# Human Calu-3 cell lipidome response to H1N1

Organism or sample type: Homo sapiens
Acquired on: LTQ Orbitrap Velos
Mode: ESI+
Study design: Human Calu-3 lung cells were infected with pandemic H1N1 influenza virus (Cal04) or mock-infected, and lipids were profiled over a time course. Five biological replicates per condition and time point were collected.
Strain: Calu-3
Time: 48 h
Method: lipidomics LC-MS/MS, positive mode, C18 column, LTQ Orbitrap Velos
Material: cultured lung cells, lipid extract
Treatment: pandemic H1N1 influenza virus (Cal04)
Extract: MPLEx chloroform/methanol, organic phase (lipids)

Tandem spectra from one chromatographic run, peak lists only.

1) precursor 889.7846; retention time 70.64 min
peak_mz: 633.6271 604.5269 603.5211 602.5146 601.5135 592.5271 590.5127 589.5092 576.4974 564.4858 311.2322 266.2520 265.2478 184.0702 149.1306 137.1301 135.1149 123.1143 121.0995 109.0994 97.1000 95.0843
RA: 9 41 14 16 8 19 100 44 9 6 7 10 18 20 9 6 13 7 8 12 13 30

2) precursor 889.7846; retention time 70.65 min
peak_mz: 872.8799 871.9200 856.0726 649.4398 647.5801 618.8544 617.7489 609.5911 604.5106 591.7751 590.6172 589.6040 577.5546 576.0789 573.4573 565.7195 563.5181 561.6307 551.5579 549.5055 537.6222 311.2177
RA: 51 25 13 12 40 15 20 23 20 21 53 40 79 18 19 14 34 97 100 16 35 32

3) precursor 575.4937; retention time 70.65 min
peak_mz: 575.4949 265.2487 263.2330 245.2228 239.2332 237.2180 163.1457 161.1302 151.1460 149.1303 147.1147 137.1305 135.1149 133.0992 123.1151 121.0995 111.1153 109.0997 107.0841 97.0999 95.0843 93.0687
RA: 100 8 20 7 10 8 11 8 8 18 7 20 34 9 35 38 11 60 17 30 89 17

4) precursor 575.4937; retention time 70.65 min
peak_mz: 519.5810 501.4730 483.5096 339.2568 321.2776 320.2359 319.2185 313.2353 311.2396 265.2693 263.1666 245.1526 239.1800 237.2425 219.1293 177.0974 163.1236 161.1434 149.1127 137.0199 135.0422 123.0168
RA: 9 25 10 88 14 10 100 68 18 48 61 30 34 39 10 8 10 11 14 10 16 8

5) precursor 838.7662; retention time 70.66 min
peak_mz: 821.9691 801.0328 747.7002 643.4937 603.6267 583.4988 535.6771 503.7096 501.5823 423.3662 369.4133 313.3033 245.2499
RA: 76 100 17 56 14 45 19 59 77 17 30 49 19

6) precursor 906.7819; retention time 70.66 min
peak_mz: 650.5121 649.5068 628.5247 626.5093 625.5067 624.4944 623.4914 604.5287 603.5247 602.5135 601.5101 600.4978 599.4904 578.5129 577.5059 265.2484 184.0704 135.1150 124.9982 121.0992 109.0996 95.0843
RA: 4 3 3 12 11 30 28 12 11 22 19 2 3 3 3 4 100 3 2 2 3 5

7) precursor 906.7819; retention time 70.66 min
peak_mz: 906.7689 652.6093 651.6526 650.5864 649.5809 627.6239 626.6034 625.5941 624.5699 623.5896 622.7656 621.5787 604.6388 603.6552 602.6066 601.6064 600.5741 599.5792 598.5635 597.5540 595.6395
RA: 100 1 1 2 4 1 10 14 22 29 1 1 1 1 1 2 2 4 1 2 1

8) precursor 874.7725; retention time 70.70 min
peak_mz: 858.4623 857.8229 839.8931 631.7412 629.7043 605.6478 603.5490 601.5767 579.5429 577.5702 575.5683 574.5173 573.5483 551.5587 549.5515 547.6037 313.2498 289.3165
RA: 3 86 15 1 4 3 38 96 3 99 100 1 12 14 9 2 3 1

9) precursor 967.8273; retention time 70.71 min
peak_mz: 951.0632 949.9191 949.0566 931.9071 930.1584 925.8079 920.2484 911.8746 911.0624 908.8726 907.9067 895.1504 854.7454 712.7610 711.6326 698.7098 687.7210 685.7773 671.5212 635.6267 611.6443 589.7194
RA: 19 79 100 17 16 17 20 15 32 15 44 15 15 16 17 19 16 39 18 15 28 19

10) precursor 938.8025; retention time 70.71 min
peak_mz: 339.2840 203.1758 201.1602 161.1300 159.1142 149.1301 147.1144 145.0989 135.1147 133.0991 131.0836 123.1150 121.0994 119.0838 117.0681 109.0997 107.0840 105.0684 97.0998 95.0842 93.0686 91.0530
RA: 17 22 15 14 22 23 19 26 45 38 41 28 63 43 30 54 34 40 36 100 45 50

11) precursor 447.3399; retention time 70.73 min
peak_mz: 447.3360 430.3866 429.4255 419.0667 405.1870 373.2914 355.3447 343.2649 336.9972 307.3027 289.3197 285.3096 269.1895 263.1736 247.0924 192.9194
RA: 100 10 26 24 7 6 21 19 9 13 15 6 11 14 10 4

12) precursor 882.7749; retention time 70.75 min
peak_mz: 866.8844 865.8765 864.6638 701.5084 631.2175 628.6057 627.5705 626.8868 625.7556 624.5573 603.5564 601.6780 600.6345 599.5844 598.7220 595.3959 573.7728 572.5745 563.8543 531.5649 329.3030 264.2328
RA: 14 100 29 11 15 8 14 13 9 9 17 59 45 61 21 15 18 16 9 26 15 16

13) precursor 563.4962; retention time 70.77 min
peak_mz: 563.4946 265.2489 251.2334 239.2334 233.2230 225.2179 165.1615 163.1458 151.1459 149.1303 139.1098 137.1305 135.1149 125.1307 123.1152 121.0995 111.1154 109.0998 107.0841 97.1000 95.0844 93.0687
RA: 100 7 12 8 6 6 3 4 7 11 3 11 21 4 20 20 13 35 6 26 51 5

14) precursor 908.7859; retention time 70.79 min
peak_mz: 891.9838 890.6056 849.4884 653.7051 652.7524 651.5850 650.6363 629.5620 628.7021 627.5928 626.6532 625.6346 624.5613 623.5962 622.6184 602.6424 601.5608 600.6100 599.5510 598.7002 580.6688 579.6344
RA: 36 28 9 14 32 54 22 11 15 47 84 100 73 46 15 9 28 19 30 11 14 13

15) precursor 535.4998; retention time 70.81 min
peak_mz: 269.2440 251.2343 237.2185 233.2206 229.2110 219.2079 211.2023 205.1928 163.1461 151.1464 149.1301 137.1309 135.1149 125.1307 123.1150 121.0994 111.1153 109.0997 107.0840 97.0999 95.0843 93.0686
RA: 5 2 5 3 3 4 5 2 3 3 5 8 13 8 13 14 50 27 5 100 38 3

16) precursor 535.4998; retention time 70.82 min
peak_mz: 517.3499 307.2894 289.3440 281.3054 269.2385 263.2972 251.2776 249.2969 247.2744 223.2124 211.1620 205.2178 193.1770 191.1916 177.1782 165.2108 163.1487 155.2015 149.1646 136.9803 135.1256 123.1214
RA: 7 100 51 27 12 16 18 6 8 8 12 10 7 13 8 10 8 6 9 10 25 18

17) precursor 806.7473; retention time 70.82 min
peak_mz: 789.7263 778.3699 759.7235 717.7667 683.5543 661.0479 632.4158 578.5480 564.4705 561.9683 552.5763 550.4673 539.6208 535.6966 533.5483 521.4955 511.0469 492.6833 446.2900 417.8661 299.8639 186.0363
RA: 100 22 12 28 30 12 12 12 8 41 27 29 13 18 12 12 8 12 19 19 22 11

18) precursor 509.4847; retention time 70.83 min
peak_mz: 492.3879 454.5096 451.0453 439.4517 309.3412 308.3536 290.3242 282.2838 280.6904 269.3091 263.3096 229.2408 226.2823 225.2691 211.2051 185.0941 169.1847 165.1967 155.2038 127.1104 125.1635 113.1410
RA: 18 13 23 18 13 28 39 16 19 44 83 26 15 100 46 23 52 32 67 27 44 25

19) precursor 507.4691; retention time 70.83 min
peak_mz: 507.4693 323.2892 307.2951 289.2834 265.2475 247.2348 241.2124 183.1711 177.1615 165.1611 163.1460 149.1299 137.1302 135.1148 125.1308 123.1149 121.0997 111.1152 109.0996 107.0841 97.0999 95.0843
RA: 75 2 4 3 5 2 5 8 2 3 3 3 4 6 12 10 7 54 21 4 100 27

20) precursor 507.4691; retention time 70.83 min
peak_mz: 507.4733 335.6553 307.3127 289.3607 263.2944 241.2214 225.1945 207.1507 205.1642 183.1706 177.1943 165.2011 163.0681 155.0383 151.1484 149.1356 138.1600 137.1533 135.0622 123.1612 121.1393 109.1117
RA: 19 4 100 38 4 8 19 5 5 4 10 7 19 4 5 4 4 18 17 11 9 12

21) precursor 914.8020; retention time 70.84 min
peak_mz: 617.5418 615.5253 601.5088 589.5079 265.2490 263.2332 184.0702 163.1455 151.1458 149.1304 137.1306 135.1148 133.0992 123.1152 121.0994 111.1152 109.0997 107.0840 97.0999 95.0843 93.0686 91.0529
RA: 21 36 22 9 14 9 17 11 8 22 12 43 10 30 57 17 61 22 36 100 21 10

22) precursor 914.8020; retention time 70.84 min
peak_mz: 905.8064 899.2306 897.8368 897.1409 896.3678 879.0330 823.8032 819.9240 817.7306 810.2833 806.0349 797.1205 760.5520 745.7734 719.7518 675.8855 617.6524 615.7081 601.6400 589.6337 583.5793 339.3184
RA: 22 26 69 11 36 17 19 11 26 19 13 11 18 19 14 14 49 100 49 20 26 11

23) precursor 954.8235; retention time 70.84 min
peak_mz: 655.5472 654.5432 605.5330 604.5280 603.5239 340.2870 339.2831 315.2625 266.2523 265.2498 149.1302 135.1147 123.1152 121.0993 119.0837 109.0996 107.0838 105.0684 97.0998 95.0843 93.0686 91.0529
RA: 100 69 54 51 22 18 16 16 23 29 21 37 23 40 20 36 21 27 29 65 25 18

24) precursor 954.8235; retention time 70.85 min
peak_mz: 938.6038 937.8844 936.9442 919.9088 918.9766 673.6144 671.5080 657.6377 656.6696 655.6288 654.6356 653.6713 631.6686 630.6785 629.6371 627.6404 608.6625 607.6494 605.6235 604.6147 603.6760 602.6093
RA: 3 100 46 6 2 2 3 3 3 25 27 9 3 3 4 4 2 3 14 17 10 2

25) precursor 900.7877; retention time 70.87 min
peak_mz: 884.7733 883.8049 865.8027 655.6116 631.6279 629.5359 627.5420 605.6761 603.5380 601.5443 599.5403 579.6652 577.5590 575.5596 573.5620 551.4847 549.6110 339.2830 315.2963 313.1947 297.2440 289.2667
RA: 1 100 11 1 1 4 33 9 23 41 11 2 45 6 2 15 2 1 1 3 1 2

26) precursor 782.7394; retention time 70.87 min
peak_mz: 782.7494 765.1246 724.4272 723.5355 722.7808 694.7640 671.7697 656.7902 637.4331 614.0187 602.8173 600.5399 590.3745 551.5178 537.6074 536.4266 523.5590 509.6029 425.4462 418.4522 392.3470 184.0854
RA: 100 16 16 26 3 5 4 4 4 8 6 7 4 7 16 6 12 9 3 5 4 5

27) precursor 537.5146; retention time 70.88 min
peak_mz: 300.0586 299.3011 297.2730 282.2746 282.0425 281.0461 257.2413 239.2331 225.2184 221.2240 211.2021 151.1460 149.0430 137.1302 125.1310 123.1150 111.1152 109.0996 99.1159 98.1035 97.0998 95.0843
RA: 7 10 8 28 6 5 7 30 12 6 5 12 9 19 7 43 30 77 5 9 57 100

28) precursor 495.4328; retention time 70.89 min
peak_mz: 495.4306 467.4312 458.0307 439.1963 383.1352 327.0728 323.2435 239.2350 211.2019 198.7715 183.1713 165.1621 154.0049 137.1304 125.1308 123.1151 122.9486 111.1155 109.0997 97.0999 95.0843
RA: 20 1 1 33 37 17 1 2 6 1 12 3 1 9 2 24 1 7 66 16 100

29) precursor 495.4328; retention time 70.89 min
peak_mz: 440.2849 439.2918 239.9802 239.1928 221.2605 211.2008 193.1398 183.1206 165.0950 137.1581 125.1357 123.0074 109.0418
RA: 6 94 3 73 11 100 7 71 6 8 3 15 32

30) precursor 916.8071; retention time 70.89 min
peak_mz: 661.5569 631.5455 619.5442 618.5435 617.5316 616.5295 615.5184 603.5164 602.5124 601.5086 591.5142 265.2490 184.0700 149.1300 135.1148 123.1148 121.0995 110.1026 109.0995 97.0998 95.0843 93.0689
RA: 15 19 51 45 100 65 21 55 44 17 17 18 32 22 26 18 29 14 29 23 67 17
